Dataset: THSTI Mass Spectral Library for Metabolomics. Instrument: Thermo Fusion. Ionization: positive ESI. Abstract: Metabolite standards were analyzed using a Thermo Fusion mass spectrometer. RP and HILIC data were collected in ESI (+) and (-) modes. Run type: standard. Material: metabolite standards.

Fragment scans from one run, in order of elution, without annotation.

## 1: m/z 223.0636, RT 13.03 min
{62.9883, 53%}
{83.9076, 51%}
{91.0503, 40%}
{92.0955, 44%}
{145.0655, 100%}
{151.0869, 56%}
{209.0123, 49%}

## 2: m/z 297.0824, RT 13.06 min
{78.0763, 21%}
{122.1281, 19%}
{134.8508, 20%}
{195.0687, 22%}
{267.0008, 33%}
{280.0837, 23%}
{283.0333, 100%}

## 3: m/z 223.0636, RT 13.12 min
{50.0039, 18%}
{62.0242, 21%}
{75.9252, 20%}
{79.8849, 22%}
{85.0675, 18%}
{145.0659, 100%}
{175.7863, 21%}
{209.0127, 28%}

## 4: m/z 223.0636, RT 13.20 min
{82.9006, 29%}
{105.0342, 35%}
{126.0007, 30%}
{142.0650, 31%}
{145.0654, 100%}
{209.0128, 62%}
{223.0606, 32%}

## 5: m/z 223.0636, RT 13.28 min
{97.0079, 23%}
{117.0705, 40%}
{145.0660, 100%}
{209.0127, 30%}

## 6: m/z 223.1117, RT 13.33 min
{53.9803, 40%}
{65.0498, 40%}
{105.0340, 39%}
{145.0656, 100%}
{181.1408, 40%}
{209.0122, 45%}

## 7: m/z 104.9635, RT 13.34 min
{68.8782, 3%}
{81.0007, 6%}
{90.9484, 14%}
{91.0576, 100%}
{93.0373, 8%}
{95.0166, 17%}
{95.0499, 6%}
{96.8612, 3%}
{96.9960, 18%}

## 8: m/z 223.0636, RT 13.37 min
{105.0340, 91%}
{109.8707, 76%}
{115.0182, 65%}
{127.8494, 69%}
{145.0658, 100%}
{185.8388, 75%}

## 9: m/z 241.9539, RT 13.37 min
{55.8773, 5%}
{56.1581, 5%}
{56.3554, 6%}
{56.3690, 5%}
{57.1736, 5%}
{59.4296, 6%}
{61.9581, 6%}
{76.8295, 5%}
{80.7644, 6%}
{88.9642, 6%}
{97.1892, 6%}
{124.2184, 7%}
{129.5959, 6%}
{169.9328, 100%}
{173.5154, 12%}
{173.5247, 78%}
{183.2819, 6%}
{189.5956, 6%}

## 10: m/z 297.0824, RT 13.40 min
{55.9810, 15%}
{61.9457, 15%}
{87.9879, 18%}
{134.9234, 15%}
{267.0009, 56%}
{283.0330, 100%}

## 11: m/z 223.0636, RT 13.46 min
{105.0344, 70%}
{117.0705, 93%}
{136.9606, 53%}
{145.0655, 100%}
{212.2596, 51%}

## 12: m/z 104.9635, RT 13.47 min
{81.0010, 20%}
{81.1025, 3%}
{82.9298, 3%}
{90.9485, 21%}
{91.0581, 100%}
{93.0371, 11%}
{95.0162, 22%}
{95.0498, 7%}
{96.9959, 17%}
{99.0118, 3%}

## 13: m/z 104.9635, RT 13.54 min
{61.0632, 3%}
{77.0491, 3%}
{81.0010, 14%}
{90.9479, 22%}
{91.0582, 100%}
{93.0372, 9%}
{95.0166, 15%}
{95.0500, 12%}
{96.9960, 18%}

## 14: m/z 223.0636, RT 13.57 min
{52.0102, 61%}
{52.0286, 53%}
{61.0266, 56%}
{109.1273, 54%}
{144.0447, 52%}
{145.0657, 100%}
{205.9996, 54%}
{209.0127, 81%}

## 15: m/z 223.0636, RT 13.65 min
{110.9944, 21%}
{145.0659, 100%}
{160.2057, 23%}
{209.0133, 39%}

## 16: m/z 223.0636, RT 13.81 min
{96.4214, 9%}
{98.7783, 10%}
{100.2754, 8%}
{117.0703, 13%}
{145.0657, 19%}
{173.5232, 100%}
{209.0132, 16%}

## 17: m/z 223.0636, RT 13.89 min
{80.0878, 54%}
{86.0088, 50%}
{131.0993, 53%}
{145.0655, 97%}
{149.0243, 100%}
{180.1722, 50%}
{205.1020, 58%}
{209.0128, 93%}

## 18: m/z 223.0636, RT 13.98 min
{76.0109, 69%}
{101.8711, 80%}
{115.1057, 63%}
{117.0705, 81%}
{118.8474, 63%}
{145.0656, 100%}
{209.0127, 88%}

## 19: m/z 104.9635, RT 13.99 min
{58.9000, 3%}
{61.9560, 3%}
{76.9856, 3%}
{81.0009, 13%}
{90.9486, 11%}
{91.0582, 100%}
{93.0372, 8%}
{95.0167, 17%}
{95.0498, 5%}
{96.9927, 4%}
{96.9960, 21%}
{103.0550, 3%}
